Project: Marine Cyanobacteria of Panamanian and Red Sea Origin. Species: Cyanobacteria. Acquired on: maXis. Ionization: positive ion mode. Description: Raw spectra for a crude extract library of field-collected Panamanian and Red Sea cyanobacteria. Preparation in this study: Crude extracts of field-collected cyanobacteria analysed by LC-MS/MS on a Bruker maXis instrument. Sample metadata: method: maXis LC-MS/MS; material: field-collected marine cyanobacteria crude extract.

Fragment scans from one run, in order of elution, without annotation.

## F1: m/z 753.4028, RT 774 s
653.319/2|693.353/10|694.351/4|695.347/3|709.381/98|710.383/71|711.381/100|712.383/39|713.388/13|714.390/3|749.514/4|750.512/4|751.526/2

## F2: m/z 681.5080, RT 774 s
113.102/5|159.116/6|181.160/100|182.161/14|183.168/5|214.069/7|253.169/11|297.204/26|298.211/6|366.277/5|374.267/42|375.274/17|399.232/5|414.256/6|415.257/6|428.273/6|622.468/13|623.481/6|678.507/19|679.371/6|679.514/14|679.582/9

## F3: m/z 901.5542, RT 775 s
503.242/21|519.240/19|531.237/25|536.238/41|537.245/41|538.259/41|549.251/18|559.228/21|563.234/17|565.243/45|566.254/19|573.208/16|581.274/19|605.272/88|606.271/30|607.254/25|608.268/18|623.261/39|624.258/31|625.262/80|626.263/24|901.561/100

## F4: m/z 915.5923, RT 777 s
503.245/10|531.245/19|532.241/13|559.232/16|560.233/12|577.280/22|579.265/11|580.265/10|590.251/12|591.260/100|592.261/40|593.267/11|607.253/10|637.303/30|638.304/16|639.283/14|869.546/12|911.625/20|912.635/12|913.584/14|913.619/10|915.600/97

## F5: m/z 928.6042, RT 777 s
326.175/10|344.184/11|354.171/9|372.182/15|390.185/15|503.244/18|504.247/11|521.254/16|522.255/8|565.243/42|566.254/20|566.296/9|593.275/67|594.276/30|607.256/27|608.262/13|653.294/54|654.304/19|799.555/10|868.590/9|869.601/9|928.613/100

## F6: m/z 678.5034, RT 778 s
91.054/3|93.072/6|121.099/3|123.082/3|131.070/3|140.105/4|147.075/3|169.122/5|228.156/3|253.168/15|374.270/100|375.271/31|376.274/10|455.217/9|457.219/3|567.339/3|675.553/4|675.692/2|676.454/3|676.487/5|676.554/6|678.510/65

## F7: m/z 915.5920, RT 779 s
503.239/10|531.237/19|532.242/7|549.252/7|550.244/7|559.235/22|560.241/20|577.282/24|578.281/17|579.273/8|590.245/7|591.260/100|592.262/49|593.264/11|607.257/8|637.298/24|638.305/13|639.283/10|869.549/9|870.561/8|911.631/7|915.600/75

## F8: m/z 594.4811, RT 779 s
147.119/5|218.115/51|219.117/11|220.132/6|236.236/4|251.137/4|311.303/7|315.069/5|315.192/5|454.247/5|574.488/3|579.478/3|591.385/5|591.465/6|592.472/8|594.488/100

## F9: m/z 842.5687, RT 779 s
122.094/7|254.151/5|272.165/6|282.151/9|300.156/10|301.161/5|309.131/5|318.170/6|328.154/9|346.164/13|347.177/10|364.183/6|565.251/5|608.413/5|670.426/11|731.446/5|782.552/12|783.557/6|784.569/6|839.622/7|840.629/5|842.576/100

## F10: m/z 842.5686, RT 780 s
254.153/3|272.162/4|282.143/4|300.157/6|318.172/7|319.178/3|328.155/6|346.165/17|347.167/5|364.173/4|558.309/4|610.404/4|611.404/3|670.425/8|671.429/4|722.527/3|730.453/3|731.449/3|782.548/12|783.558/5|840.624/3|842.575/100

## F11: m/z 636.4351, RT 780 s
109.101/11|123.085/6|154.124/6|179.070/14|186.149/9|197.073/6|225.074/16|239.157/6|253.154/13|360.262/8|382.214/100|383.216/40|384.214/25|385.215/18|409.951/6|411.196/6|633.417/8|634.414/14|634.452/13|634.503/9|634.625/7|636.436/42

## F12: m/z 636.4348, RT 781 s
109.107/5|157.065/5|161.095/7|179.071/6|197.075/15|225.077/25|226.074/7|268.141/7|337.209/7|360.249/5|382.214/100|383.220/31|384.210/15|385.213/7|392.236/5|467.330/9|490.284/5|633.423/8|634.418/8|634.470/12|634.547/8|636.435/40

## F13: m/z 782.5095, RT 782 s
146.116/22|148.126/7|187.156/10|207.098/5|227.197/8|228.202/7|370.084/6|374.307/5|392.313/5|458.301/6|541.376/8|542.371/5|722.430/7|778.597/8|779.516/11|780.503/6|780.555/10|780.616/8|782.516/100

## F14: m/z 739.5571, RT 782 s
146.115/20|163.074/24|171.125/18|225.073/23|233.074/20|244.134/21|253.069/26|262.143/19|308.148/34|381.223/20|553.361/25|572.383/23|575.431/60|576.421/23|630.394/38|632.413/61|684.511/42|736.483/19|736.643/23|737.491/25|737.530/22|739.555/100

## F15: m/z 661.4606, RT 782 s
161.059/2|179.069/4|189.054/3|197.081/2|207.065/8|225.075/22|226.077/3|265.064/1|377.192/4|378.194/1|437.212/6|438.215/1|489.315/8|490.320/2|549.336/14|550.344/6|551.349/2|601.440/6|602.443/3|658.496/5|659.504/3|661.463/100

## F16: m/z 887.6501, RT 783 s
235.089/3|531.232/8|547.234/4|548.239/5|549.246/5|550.254/5|591.258/11|592.259/5|593.266/4|606.245/6|607.252/12|608.256/8|609.269/22|610.270/8|663.409/6|775.528/8|776.536/5|884.524/3|884.574/4|885.547/41|885.672/3|887.654/100

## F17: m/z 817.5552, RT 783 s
128.108/9|251.094/11|306.130/18|334.132/12|364.173/15|418.258/11|419.261/12|437.265/10|482.276/17|538.262/28|539.263/69|540.264/23|550.409/15|591.258/15|594.392/18|706.522/17|707.517/12|708.531/10|779.501/24|813.668/9|815.626/17|817.558/100

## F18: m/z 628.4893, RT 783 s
121.099/13|123.081/14|131.090/6|169.126/7|175.993/8|182.154/7|221.194/6|253.167/20|278.290/7|285.113/6|340.351/7|346.255/6|374.268/100|375.273/32|376.279/9|431.454/6|612.464/6|625.600/10|625.636/9|626.490/7|626.545/9|628.488/68

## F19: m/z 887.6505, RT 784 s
531.235/12|532.239/7|547.237/6|548.239/10|549.245/14|559.234/16|560.234/4|591.258/29|591.354/3|592.257/16|607.253/21|608.254/11|609.265/38|610.272/11|611.273/4|775.535/9|776.532/6|825.527/4|885.283/3|885.548/68|885.655/4|887.651/100

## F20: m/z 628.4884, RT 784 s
95.085/3|98.058/5|121.100/5|123.082/4|138.087/3|140.109/6|169.123/7|186.146/4|253.166/19|254.165/4|284.247/4|293.311/3|360.246/3|374.267/100|375.269/36|376.273/6|592.866/3|625.307/4|625.618/4|626.464/5|626.562/3|628.490/37

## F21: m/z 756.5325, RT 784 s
122.096/10|246.152/6|256.134/6|274.140/6|292.146/5|302.137/5|317.172/5|320.149/28|321.147/5|472.264/5|473.268/4|584.392/10|644.409/11|645.437/5|647.450/4|696.514/9|697.515/7|711.379/23|712.376/24|713.384/8|753.587/6|756.536/100

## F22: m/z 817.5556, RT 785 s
175.147/13|260.127/17|261.149/11|306.134/16|311.238/11|317.214/13|364.183/14|418.249/24|538.253/36|539.264/83|540.261/29|548.402/20|548.467/16|549.385/14|594.402/23|595.412/18|648.448/12|692.500/11|706.524/35|707.527/11|815.613/26|817.556/100

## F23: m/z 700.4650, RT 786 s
154.120/10|161.093/6|172.100/5|193.154/5|197.073/9|200.163/8|242.171/6|267.178/5|322.183/7|331.242/6|374.273/10|396.230/100|397.231/39|398.227/30|399.229/13|451.219/6|696.641/5|697.474/5|698.435/11|698.509/6|698.626/6|700.467/51

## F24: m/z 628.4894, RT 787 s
93.070/2|121.101/4|123.079/3|131.069/4|140.104/2|169.123/2|186.147/2|187.131/2|253.168/18|254.169/3|374.268/100|375.272/22|376.274/5|628.492/31

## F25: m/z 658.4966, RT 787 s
161.058/5|179.068/13|207.066/16|225.075/55|226.076/9|322.122/5|377.195/9|382.216/8|416.238/5|434.247/10|437.213/8|467.333/6|489.315/16|546.375/23|547.382/12|548.379/5|549.338/13|550.342/5|601.445/11|655.498/7|656.504/7|658.501/100

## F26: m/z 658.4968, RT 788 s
179.071/15|197.080/7|207.067/34|208.069/7|225.074/100|226.078/11|253.173/5|265.067/7|377.191/11|434.255/13|437.209/7|467.337/7|489.318/19|490.320/7|546.374/14|547.374/7|549.340/25|550.339/12|601.448/15|602.440/5|656.485/8|658.501/66

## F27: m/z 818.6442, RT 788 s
306.131/10|308.144/11|324.154/9|346.273/10|376.248/8|436.273/9|438.290/7|465.278/12|482.286/14|483.268/8|539.269/53|540.259/13|541.271/8|548.396/12|576.390/9|594.393/28|595.390/9|596.404/9|706.519/52|707.522/16|816.636/13|818.650/100

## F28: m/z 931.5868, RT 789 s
537.243/3|547.231/3|548.240/4|565.282/100|566.287/53|567.289/21|568.290/4|569.296/3|579.257/4|593.270/9|594.278/7|606.245/4|607.254/10|608.260/3|653.296/23|654.297/9|655.299/5|844.582/12|845.591/7|846.583/4|929.639/7|931.595/47

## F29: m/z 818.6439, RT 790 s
280.143/6|288.124/7|306.129/7|352.143/8|372.252/5|374.275/5|400.247/5|401.256/5|419.262/5|428.231/8|436.265/7|482.280/5|538.245/5|539.264/10|540.264/12|548.380/5|550.402/6|594.401/12|660.513/7|706.525/23|707.529/12|818.652/100

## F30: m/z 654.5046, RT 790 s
46.916/8|95.084/12|123.080/11|177.122/8|225.073/13|226.077/7|227.166/8|253.167/17|283.301/8|312.162/12|355.203/9|374.269/100|375.271/38|432.234/24|434.263/14|435.267/7|467.334/8|544.375/8|545.358/8|651.389/10|652.566/11|654.509/47

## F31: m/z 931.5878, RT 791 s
493.260/3|503.243/4|547.230/4|548.235/4|563.217/3|565.283/100|566.288/63|567.290/25|568.295/7|593.280/11|594.278/5|606.248/4|607.255/13|608.263/5|653.299/32|654.305/14|655.298/4|844.590/13|845.587/9|886.547/3|929.658/4|931.595/86

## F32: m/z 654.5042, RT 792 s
93.070/5|113.094/3|121.103/4|131.069/3|140.109/3|169.121/5|179.069/3|181.153/4|186.146/3|187.136/3|225.074/5|253.168/26|254.171/3|255.179/3|360.239/3|374.270/100|375.272/30|376.275/4|434.245/3|544.355/3|652.584/3|654.510/45

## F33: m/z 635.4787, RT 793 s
107.084/8|146.114/6|295.185/6|353.230/11|354.237/7|382.213/9|384.208/6|396.217/10|406.287/6|614.324/8|616.600/7|618.632/6|632.437/5|632.534/8|633.426/23|635.484/100

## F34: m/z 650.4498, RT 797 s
52.979/4|133.103/12|137.096/6|155.107/6|182.153/5|200.166/11|253.167/4|276.124/9|294.133/8|295.136/6|371.198/6|374.271/15|382.226/4|396.228/100|397.233/29|398.230/30|399.232/9|630.611/4|630.667/5|647.435/5|648.545/9|650.457/59

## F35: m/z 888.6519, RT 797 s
200.142/35|475.215/12|503.253/12|531.234/24|532.244/10|533.260/12|549.251/36|550.251/19|559.232/17|591.261/83|592.263/39|593.260/17|607.247/12|608.276/30|609.274/58|610.274/15|775.528/31|870.568/10|885.555/17|886.557/19|886.672/11|888.663/100

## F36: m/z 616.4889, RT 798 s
85.065/6|93.074/5|121.103/5|123.080/4|131.070/4|133.097/6|140.104/12|152.107/5|186.153/5|230.157/5|253.166/18|362.243/6|374.267/100|375.271/37|473.885/6|598.468/4|613.380/9|614.369/6|614.526/7|616.494/62

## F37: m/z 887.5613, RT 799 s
503.239/5|515.247/7|531.240/25|532.241/10|536.239/4|548.240/9|549.251/31|550.253/12|559.235/30|560.238/13|590.251/7|591.261/100|592.266/59|593.267/11|608.264/24|609.271/70|610.272/30|611.279/5|775.531/6|869.554/4|870.560/5|887.569/91

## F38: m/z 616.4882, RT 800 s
93.065/4|121.098/4|123.085/5|141.119/3|161.094/5|169.128/4|219.181/4|228.158/4|253.169/16|254.173/3|323.667/5|374.269/100|375.272/30|375.407/4|376.274/6|388.287/6|389.294/8|613.519/4|614.401/4|614.512/20|616.494/48

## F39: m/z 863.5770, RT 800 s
193.141/8|235.098/6|263.098/15|293.098/12|307.083/7|311.110/10|329.138/6|342.198/9|352.109/7|399.167/12|504.721/8|587.220/8|591.262/16|735.538/8|803.565/10|859.622/7|860.594/7|860.648/8|861.046/8|861.570/100|861.683/9|863.585/64

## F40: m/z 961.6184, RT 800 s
163.112/8|227.277/8|267.104/9|305.123/10|313.107/9|321.130/9|331.122/10|349.130/20|350.126/10|360.186/8|367.139/16|387.179/8|838.649/9|846.557/8|849.495/8|898.631/8|900.671/8|902.616/9|957.645/22|958.659/71|959.662/60|961.625/100

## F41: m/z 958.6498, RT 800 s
185.092/8|303.123/13|321.129/10|331.120/16|342.175/12|349.131/34|350.132/13|360.178/11|406.184/13|407.183/11|423.195/11|556.206/8|557.271/9|589.287/9|871.565/11|901.607/20|901.665/9|954.585/20|955.583/11|956.647/19|956.780/8|958.660/100

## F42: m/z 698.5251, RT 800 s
146.115/35|202.161/24|204.793/22|336.256/23|374.242/22|383.222/19|412.217/16|414.266/50|415.267/42|418.345/14|486.441/25|613.445/66|614.455/41|681.640/17|694.529/19|694.585/29|695.465/27|695.595/20|696.458/25|696.552/25|696.602/35|698.530/100

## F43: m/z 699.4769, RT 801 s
169.056/4|229.164/4|374.267/3|414.261/5|527.403/4|528.404/3|613.443/14|614.445/7|615.452/5|617.463/2|696.515/2|696.579/5|696.627/3|697.459/5|697.572/4|697.638/3|699.480/100

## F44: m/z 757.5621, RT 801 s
147.068/8|173.109/8|221.079/8|225.048/9|267.002/8|281.053/22|281.116/8|299.058/19|300.064/11|304.255/8|344.987/12|355.070/12|429.093/9|431.255/9|433.225/8|515.380/11|516.374/8|544.364/7|561.385/7|645.436/15|755.646/13|757.568/100

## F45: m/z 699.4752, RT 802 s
134.095/4|146.120/3|228.189/3|374.261/5|382.216/5|383.221/5|414.263/4|416.280/5|474.301/4|527.411/11|529.408/4|613.445/38|614.368/4|614.445/30|615.448/6|616.502/5|696.657/4|697.385/4|697.524/9|697.609/4|697.642/8|699.481/100

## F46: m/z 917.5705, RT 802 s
531.238/15|549.243/15|552.279/12|559.231/15|561.248/11|577.281/15|578.281/12|579.259/21|580.254/15|591.260/67|592.260/29|593.255/12|606.272/12|608.262/13|621.272/61|622.275/24|637.296/29|638.290/18|639.273/49|640.282/17|915.600/71|917.581/100

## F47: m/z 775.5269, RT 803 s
119.086/7|265.070/16|267.092/6|287.130/9|331.159/8|335.213/10|416.184/8|495.417/12|551.292/9|663.412/17|664.411/12|719.489/5|720.495/6|772.588/8|772.637/13|773.082/6|773.396/8|773.438/6|773.588/10|775.537/100

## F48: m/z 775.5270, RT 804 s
146.115/5|151.070/6|168.132/5|181.053/5|184.101/5|239.091/5|243.180/8|264.091/5|267.088/6|295.162/7|301.231/5|339.144/6|391.185/6|512.350/6|603.376/6|663.402/9|664.403/9|771.604/13|772.653/7|773.529/7|773.595/6|775.537/100

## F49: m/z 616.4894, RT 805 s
121.098/13|122.985/7|131.069/11|140.104/15|141.093/10|171.074/8|172.142/7|186.150/12|228.159/8|253.170/21|300.244/8|360.254/58|361.254/21|365.289/14|374.268/100|375.275/16|376.260/7|376.285/15|378.308/11|614.449/8|614.515/78|616.498/60

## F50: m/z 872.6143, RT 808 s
197.094/9|259.098/14|277.104/13|287.093/12|305.103/26|323.112/67|324.116/30|362.159/15|379.175/18|591.259/42|592.267/22|593.265/9|595.255/13|703.430/10|760.493/11|812.599/25|813.610/17|815.572/17|816.572/9|869.557/44|870.585/51|872.620/100

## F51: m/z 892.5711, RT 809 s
531.237/5|532.242/5|549.247/3|550.253/4|559.233/3|560.239/5|591.262/34|592.265/77|593.267/37|594.270/6|608.260/5|609.270/29|610.275/40|611.276/14|612.281/4|870.562/12|871.565/8|887.569/6|888.573/100|888.735/2|889.575/68|890.578/23

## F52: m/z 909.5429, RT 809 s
511.243/14|537.224/54|538.236/29|539.243/6|543.277/7|555.240/42|556.238/24|557.245/11|572.240/6|581.216/24|582.221/19|587.263/38|588.267/14|589.270/7|591.271/6|613.241/22|614.241/12|615.255/7|631.255/72|632.254/38|633.256/15|909.553/100

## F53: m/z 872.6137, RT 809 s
231.100/12|241.084/14|259.095/16|261.117/13|277.118/20|278.112/12|287.092/12|295.127/12|305.100/19|323.115/62|324.125/14|362.162/13|591.260/33|596.281/14|703.443/12|812.600/26|813.614/19|815.569/31|817.555/17|869.553/38|870.609/39|872.620/100

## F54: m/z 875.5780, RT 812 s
147.112/13|231.106/14|259.097/37|260.099/15|277.106/34|287.095/34|295.134/13|305.104/78|306.109/15|323.116/100|324.117/22|325.127/12|362.166/15|379.185/19|643.423/22|763.455/13|812.603/13|813.583/16|815.568/47|816.576/51|872.625/65|873.632/65

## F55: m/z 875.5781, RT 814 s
203.109/7|243.100/8|259.096/13|261.110/13|277.107/12|287.095/14|305.102/35|323.112/58|324.111/13|362.159/12|363.158/8|397.186/7|597.288/11|760.503/8|812.607/10|813.593/8|815.561/19|816.565/12|871.599/7|872.621/39|873.620/39|875.589/100

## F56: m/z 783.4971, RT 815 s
167.111/9|177.093/9|217.088/8|235.090/5|279.077/6|311.232/8|325.157/8|335.234/5|388.241/7|404.249/7|406.322/8|420.279/8|601.371/5|672.441/10|674.469/6|677.441/6|779.470/6|780.621/7|781.519/7|781.646/8|781.704/7|783.500/100

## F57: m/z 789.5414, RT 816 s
146.116/3|207.101/6|235.096/6|251.088/3|261.070/5|279.086/13|280.085/3|297.099/6|298.099/5|505.272/3|547.289/3|617.400/10|618.406/5|673.442/4|674.458/5|677.417/12|678.420/12|729.531/11|730.527/4|786.585/15|787.591/17|789.546/100

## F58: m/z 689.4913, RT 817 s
196.165/7|228.153/5|278.178/7|353.128/7|393.291/6|410.290/6|432.370/5|465.255/10|465.323/5|521.309/7|577.366/37|578.377/10|580.394/5|670.566/8|672.616/5|687.439/6|687.531/21|689.495/100

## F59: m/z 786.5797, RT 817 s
55.956/10|122.093/11|207.104/19|233.085/11|235.096/23|251.093/17|279.086/58|297.095/18|488.292/11|617.398/28|618.400/14|672.482/12|674.459/28|675.455/11|677.421/35|678.425/14|729.516/24|730.539/10|783.494/42|784.512/15|784.565/20|786.582/100

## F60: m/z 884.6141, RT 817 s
503.243/4|515.242/5|516.244/3|531.238/29|532.242/10|536.241/3|548.241/9|549.249/22|550.254/7|559.232/20|560.235/8|590.249/4|591.260/100|592.262/41|593.264/5|608.261/19|609.269/48|610.273/14|611.274/3|869.553/8|870.558/4|884.613/3
